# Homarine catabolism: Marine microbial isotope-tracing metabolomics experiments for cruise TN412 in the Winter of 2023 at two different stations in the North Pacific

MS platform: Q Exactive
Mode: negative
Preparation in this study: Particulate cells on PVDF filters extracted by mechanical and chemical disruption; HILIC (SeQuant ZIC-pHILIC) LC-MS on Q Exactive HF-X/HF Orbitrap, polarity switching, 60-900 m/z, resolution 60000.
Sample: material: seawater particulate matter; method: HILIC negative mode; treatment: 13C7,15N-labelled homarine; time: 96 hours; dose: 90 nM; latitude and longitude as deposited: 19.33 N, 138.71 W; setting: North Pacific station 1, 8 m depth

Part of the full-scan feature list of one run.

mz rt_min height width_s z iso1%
151.051 22.18 1.3e5 16 - -
137.046 22.18 1.3e5 4 - -
79.029 22.18 1.3e5 9 - -
73.016 22.18 1.2e5 5 - -
160.062 22.18 1.2e5 9 - -
185.083 22.18 1.1e5 13 - -
164.082 22.18 1.1e5 20 - -
159.031 22.18 1.1e5 9 - -
135.019 22.18 1.0e5 9 - -
177.041 22.18 1.0e5 7 - -
115.014 22.18 9.8e4 9 - -
100.003 22.18 9.5e4 9 - -
174.078 22.18 9.1e4 9 - -
126.030 22.18 8.9e4 6 - -
156.056 22.18 8.8e4 5 - -
176.057 22.18 8.8e4 7 - -
199.062 22.18 8.5e4 6 - -
143.036 22.18 8.3e4 4 - -
176.082 22.18 8.2e4 10 - -
118.004 22.18 7.1e4 17 - -
85.003 22.18 7.0e4 17 - -
243.100 22.18 6.8e4 7 - -
167.057 22.18 6.3e4 18 - -
189.041 22.18 6.1e4 6 - -
203.057 22.18 5.6e4 7 - -
128.034 22.18 5.2e4 33 - -
91.021 22.21 1.8e5 237 - -
193.973 22.21 6.4e4 90 - -
174.974 22.21 4.9e4 39 - -
61.027 22.27 7.1e4 27 - -
90.009 22.29 3.9e5 4 - -
93.008 22.29 3.7e5 4 - -
116.024 22.29 2.1e5 4 - -
89.013 22.29 1.9e5 4 - -
201.078 22.29 9.8e4 7 - -
193.073 22.29 9.5e4 4 - -
61.036 22.29 8.2e4 30 - -
102.055 22.29 5.3e4 58 - -
94.979 22.30 4.4e5 120 - -
108.019 22.30 3.6e5 5 - -
